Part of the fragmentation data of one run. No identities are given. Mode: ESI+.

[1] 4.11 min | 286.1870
M/Z;Height
120.048;193
130.063;122
132.045;99
143.076;66
144.039;106
146.057;254
147.063;68
156.082;101
158.060;167
159.069;999
160.075;167
162.053;392
172.077;487
174.056;183
175.061;435
176.076;66
177.067;110
182.095;80
183.071;169
184.075;839
186.067;505
196.078;115
198.095;341
198.888;94
199.097;207
200.078;85
211.097;73
212.106;247
214.124;127
226.903;78
230.114;68
240.143;169
258.145;78
269.930;80
270.185;115
284.198;167

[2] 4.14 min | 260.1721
M/Z;Height
130.067;31
133.053;23
146.061;155
147.068;202
159.068;48
162.059;42
172.076;32
174.055;23
175.064;999
176.067;129
177.073;22
186.058;87
188.071;204
189.077;47
258.179;49

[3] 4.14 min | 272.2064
M/Z;Height
116.045;24
120.048;28
123.112;24
144.039;23
145.053;64
146.059;39
157.089;27
158.058;87
159.067;779
160.072;165
161.076;38
162.055;44
168.082;56
169.085;72
172.077;499
173.086;84
174.074;38
175.064;177
176.068;43
183.073;42
184.076;774
185.083;407
186.089;119
187.093;25
188.072;84
196.104;24
198.092;86
199.095;56
200.104;33
214.121;27
226.115;28
228.134;30
229.168;59
234.015;31
255.255;22
270.186;999

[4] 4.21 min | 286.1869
M/Z;Height
130.064;106
131.065;48
132.042;64
146.055;113
158.061;197
159.067;999
160.071;87
162.054;363
168.075;62
171.069;89
172.076;430
173.084;138
174.061;153
175.062;264
176.068;163
183.068;198
184.077;357
185.084;143
186.086;264
187.060;83
188.070;184
189.082;93
196.075;82
198.091;755
199.096;122
200.100;99
201.085;59
202.089;58
212.104;93
214.124;118
226.122;107
240.140;178
241.088;46
268.170;53
270.189;92
284.202;62

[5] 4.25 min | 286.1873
M/Z;Height
104.054;44
145.050;94
146.058;110
147.069;47
156.080;49
158.061;259
159.068;936
160.077;187
162.054;186
168.083;42
172.077;413
173.082;54
174.057;135
175.064;496
176.074;146
183.068;191
184.075;999
185.080;247
186.087;336
187.065;97
188.069;153
196.073;49
198.092;854
199.094;151
200.073;292
201.078;66
202.087;78
212.106;175
214.119;68
226.127;60
227.118;58
240.141;110
251.895;44
268.165;93
270.189;68
284.199;78

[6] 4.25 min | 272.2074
M/Z;Height
130.067;28
158.061;44
159.069;999
160.073;128
162.054;31
168.081;76
172.077;326
173.083;86
174.080;25
175.061;147
184.077;338
185.083;280
186.090;82
188.074;40
198.090;65
200.108;27
256.172;24
270.186;691

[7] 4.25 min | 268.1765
M/Z;Height
85.010;28
129.066;29
130.071;27
134.051;21
143.068;21
145.058;31
159.069;584
160.074;51
168.077;96
171.063;26
172.077;238
180.091;28
184.076;999
185.082;592
186.094;124
198.091;201
200.111;25
210.088;27
213.120;21
214.117;21
252.178;24

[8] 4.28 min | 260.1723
M/Z;Height
130.065;31
146.062;155
147.068;245
159.070;47
172.074;22
175.065;999
176.066;181
186.056;52
188.071;180
189.077;69
258.171;30

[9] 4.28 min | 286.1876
M/Z;Height
104.048;69
116.052;74
118.072;50
144.043;67
145.052;85
146.058;121
147.068;97
156.083;102
158.061;317
159.068;999
160.073;257
162.055;397
167.073;52
172.078;311
174.055;192
175.063;481
176.070;244
180.080;50
183.070;219
184.076;944
185.082;266
186.079;74
188.072;197
196.075;158
198.093;974
199.094;121
200.084;65
212.108;203
213.113;83
214.121;56
226.129;75
240.137;85
241.142;55
254.157;72
268.166;72
284.204;91

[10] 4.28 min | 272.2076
M/Z;Height
120.052;21
130.064;24
158.059;51
159.069;999
160.071;143
162.055;63
168.081;81
172.077;455
173.081;77
175.063;118
184.076;657
185.083;332
186.090;172
187.097;48
188.076;35
198.091;47
199.100;29
270.187;753

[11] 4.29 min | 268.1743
M/Z;Height
146.060;21
156.084;23
159.068;494
160.094;22
168.083;43
172.076;133
173.080;30
174.086;21
183.069;33
184.076;999
185.083;460
186.091;95
198.095;83
199.098;46
200.103;29
268.174;27

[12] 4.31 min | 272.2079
M/Z;Height
146.061;21
147.068;21
158.066;28
159.069;999
160.072;98
161.077;22
168.079;74
169.083;21
170.062;21
172.077;400
173.081;124
175.066;52
184.076;515
185.083;319
186.089;133
187.096;37
198.092;64
270.187;632

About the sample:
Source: Pseudomonas aeruginosa
Acquired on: microTOF LC
Study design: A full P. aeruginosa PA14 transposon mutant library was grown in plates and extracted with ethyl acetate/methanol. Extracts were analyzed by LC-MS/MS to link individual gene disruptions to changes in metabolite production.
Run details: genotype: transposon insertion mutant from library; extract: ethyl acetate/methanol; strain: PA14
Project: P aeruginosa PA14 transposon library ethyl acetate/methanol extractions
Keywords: proteomics
